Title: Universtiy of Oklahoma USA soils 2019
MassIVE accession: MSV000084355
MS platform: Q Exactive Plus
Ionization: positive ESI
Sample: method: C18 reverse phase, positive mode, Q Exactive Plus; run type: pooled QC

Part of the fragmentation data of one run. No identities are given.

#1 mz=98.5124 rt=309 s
56.9655 100

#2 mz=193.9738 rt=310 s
58.0658 25
107.0494 18
135.0440 100

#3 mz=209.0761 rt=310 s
56.9655 21
59.0499 9
84.9601 100
85.9634 18
102.9704 18
103.0070 14
121.0173 8
125.9862 16
126.9895 7
143.9967 21
145.0001 9
185.9677 8
188.0231 16
202.0387 20

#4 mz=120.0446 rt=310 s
58.0658 8
92.0499 7
99.0620 5
102.0916 100
120.0445 23

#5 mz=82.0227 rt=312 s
55.0550 4
56.9655 100
79.0186 5

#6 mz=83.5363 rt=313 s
53.9247 17
56.0502 100
81.0743 18

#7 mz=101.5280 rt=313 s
56.9655 100
70.0131 17
79.0183 51
88.0235 18

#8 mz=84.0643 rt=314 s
56.0502 100

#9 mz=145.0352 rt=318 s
60.9871 4
78.9975 7
97.0079 11
121.9662 6
122.0193 100
145.0351 16

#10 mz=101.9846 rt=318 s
56.9655 100
70.0131 15
79.0183 52
88.0235 23

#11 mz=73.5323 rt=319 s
56.0503 100
56.0583 15
57.0342 25
70.9126 56

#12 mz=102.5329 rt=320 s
56.9655 100
70.0131 9
79.0184 37
88.0235 16
